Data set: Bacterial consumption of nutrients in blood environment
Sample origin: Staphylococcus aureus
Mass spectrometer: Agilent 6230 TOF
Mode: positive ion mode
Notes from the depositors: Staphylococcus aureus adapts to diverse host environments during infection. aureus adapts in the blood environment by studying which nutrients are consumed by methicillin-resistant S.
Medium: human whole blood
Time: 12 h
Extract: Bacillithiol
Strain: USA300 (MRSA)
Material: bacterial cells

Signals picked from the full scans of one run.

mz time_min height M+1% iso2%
102.127 11.30 1.8e5 - -
106.952 11.30 1.0e5 - -
147.980 11.30 6.5e4 - -
75.105 11.34 3.1e5 - -
230.192 11.35 2.0e5 14 -
94.067 11.35 1.4e5 - -
296.073 11.37 2.0e5 - -
132.141 11.37 7.3e4 - -
280.100 11.37 5.7e4 - -
94.070 11.39 1.5e5 - -
131.164 11.45 1.8e5 - -
131.119 11.45 1.0e5 - -
141.120 11.47 1.8e5 - -
83.065 11.47 5.4e4 - -
141.116 11.49 1.7e5 - -
247.171 11.49 5.6e4 - -
132.005 11.50 8.9e4 4 -
190.050 11.50 5.7e4 - -
130.166 11.52 1.7e6 - -
190.055 11.52 5.6e4 - -
130.162 11.54 1.6e6 - -
188.121 11.54 1.2e5 19 -
230.191 11.55 3.1e5 13 -
90.978 11.65 1.2e5 - -
101.074 11.67 3.3e5 - -
156.080 11.72 2.0e6 8 1
178.062 11.72 1.9e5 - -
194.037 11.72 9.1e4 - -
110.071 11.72 8.3e4 - -
106.086 11.78 6.5e4 - -
229.159 11.80 1.6e5 18 -
194.122 11.80 5.8e4 18 -
133.099 11.85 3.2e6 - -
116.072 11.85 3.8e5 - -
94.066 11.85 2.4e5 8 -
70.066 11.85 1.8e5 - -
115.087 11.85 6.4e4 - -
171.057 11.85 6.0e4 - -
175.123 11.90 5.0e5 9 -
149.130 11.90 2.5e5 12 -
131.111 11.97 6.9e4 - -
207.057 11.97 6.9e4 - -
695.342 11.97 6.0e4 30 -
147.115 11.98 1.0e7 8 -
84.082 11.98 6.1e5 7 -
130.088 11.98 5.8e5 - -
185.072 11.98 1.9e5 - -
527.257 11.98 1.2e5 23 -
359.170 11.98 9.4e4 18 -
191.080 11.98 9.2e4 - -
169.096 11.98 8.4e4 - -
315.205 11.98 7.4e4 18 -
129.104 12.00 6.5e4 - -
189.138 12.02 4.7e5 10 5
170.096 12.03 2.5e5 12 -
174.126 12.03 7.9e4 - -
664.120 12.03 5.8e4 29 -
383.154 12.05 5.6e4 - -
161.131 12.07 7.4e4 - -
200.180 12.07 7.3e4 - -
203.154 12.08 3.1e5 11 -
121.118 12.08 7.0e4 - -
188.142 12.08 5.8e4 - -
131.115 12.13 6.5e4 - -
173.079 12.15 5.9e4 - -
110.022 12.17 1.6e5 - -
89.509 12.17 8.3e4 - -
412.718 12.17 5.6e4 51 -
111.062 12.18 9.3e5 - -
102.555 12.18 7.1e5 - -
90.549 12.18 5.2e5 - -
111.563 12.18 2.5e5 - -
94.047 12.18 2.5e5 - -
226.095 12.18 1.8e5 - -
103.056 12.18 1.8e5 - -
112.062 12.18 1.6e5 - -
168.054 12.18 1.5e5 - -
127.029 12.18 1.5e5 - -
91.049 12.18 1.5e5 - -
75.531 12.18 1.4e5 - -
84.038 12.18 1.3e5 - -
73.534 12.18 1.3e5 - -
103.554 12.18 1.2e5 - -
82.542 12.18 1.0e5 - -
231.109 12.18 9.8e4 - -
91.547 12.18 9.4e4 - -
83.045 12.18 9.3e4 - -
187.075 12.18 7.4e4 - -
83.523 12.18 7.0e4 - -
67.023 12.18 6.5e4 - -
94.547 12.18 5.6e4 - -
185.069 12.20 3.8e5 - -
243.112 12.20 2.1e5 - -
245.124 12.20 9.7e4 - -
214.096 12.20 7.5e4 - -
228.108 12.20 7.1e4 - -
176.043 12.30 5.5e4 - -
243.107 12.32 2.0e5 - -
245.120 12.32 8.5e4 - -
184.551 12.32 7.1e4 23 -
228.103 12.33 6.2e4 - -
315.030 12.35 8.8e4 - -
227.090 12.35 5.8e4 - -
122.549 12.37 8.8e4 - -
172.029 12.38 6.3e4 - -
259.091 12.40 1.1e6 14 -
225.059 12.40 4.4e5 - -
184.032 12.40 4.2e5 - -
84.961 12.40 2.2e5 - -
261.105 12.40 1.5e5 14 -
230.075 12.40 1.4e5 - -
61.013 12.40 7.0e4 - -
201.048 12.42 1.1e6 9 -
242.075 12.42 9.7e5 - -
143.004 12.42 8.0e5 6 -
244.096 12.42 1.4e5 - -
331.008 12.42 1.2e5 - -
247.092 12.42 1.2e5 - -
192.541 12.42 1.0e5 - -
208.045 12.42 9.9e4 - -
125.988 12.42 8.9e4 - -
71.953 12.42 7.6e4 - -
313.992 12.42 7.2e4 - -
272.966 12.42 6.0e4 - -
275.086 12.42 5.9e4 - -
213.058 12.43 8.7e4 - -
167.016 12.45 8.7e4 - -
243.104 12.47 1.8e5 - -
245.117 12.48 8.0e4 - -
228.098 12.50 5.6e4 - -
223.638 12.68 6.7e4 30 -
112.087 12.73 6.1e5 - -
123.595 12.85 1.4e5 - -
246.185 12.85 1.1e5 - -
188.179 12.87 3.2e5 - -
103.123 12.87 1.7e5 - -
250.987 12.87 5.6e4 - -
311.025 12.90 1.0e5 12 -
309.029 12.90 8.6e4 - -
208.059 12.90 6.4e4 - -
292.014 12.90 6.2e4 - -
294.010 12.90 6.1e4 - -
252.983 12.92 6.1e4 - -
207.067 12.98 4.9e5 - -
189.163 13.00 6.1e5 11 -
72.081 13.02 1.6e5 - -
149.021 13.02 1.6e5 - -
118.136 13.02 8.2e4 - -
179.070 13.03 4.0e5 - -
199.031 13.03 7.2e4 - -
167.069 13.03 5.4e4 - -
233.647 13.05 7.3e4 29 -
241.113 13.05 5.5e4 - -
195.066 13.07 1.5e5 - -
403.894 13.08 9.8e4 - -
298.192 13.08 8.0e4 24 -
404.220 13.08 7.2e4 - -
484.277 13.10 1.2e5 28 -
242.646 13.10 8.6e4 - -
146.166 13.15 4.1e5 - -
438.592 13.20 2.6e5 68 -
160.182 13.20 1.7e5 11 -
414.914 13.20 1.5e5 66 -
391.235 13.20 1.2e5 61 -
179.131 13.22 7.7e5 21 -
657.378 13.22 7.9e4 63 -
357.255 13.23 2.5e6 21 3
287.249 13.23 2.2e5 17 -
721.052 13.28 6.8e4 132 -
133.134 13.33 4.4e5 - -
369.255 13.38 5.5e5 21 3
185.131 13.38 1.7e5 20 -
203.226 13.42 7.8e4 13 -
626.337 13.52 5.5e4 67 -
574.317 13.53 2.9e5 5 -
574.066 13.53 2.2e5 87 -
765.081 13.53 1.2e5 133 -
574.818 13.53 9.8e4 - -
583.803 13.53 8.3e4 37 -
583.553 13.53 6.9e4 86 -
461.019 13.68 6.5e4 54 -
461.270 13.70 5.8e4 - -
122.548 15.83 7.2e4 - -
106.086 16.46 8.9e4 - -
122.548 16.71 7.2e4 - -
106.087 17.21 9.1e4 - -
195.063 17.30 5.5e4 - -
122.548 18.43 7.2e4 - -
269.111 18.98 6.5e4 21 -
106.087 20.19 9.3e4 - -
106.086 20.63 9.1e4 - -
122.548 21.14 7.7e4 - -
269.117 21.56 5.5e4 - -
106.088 21.69 9.1e4 - -
269.118 22.41 5.5e4 - -
106.088 22.68 9.2e4 - -
106.087 23.13 9.2e4 - -
269.118 23.53 5.4e4 - -
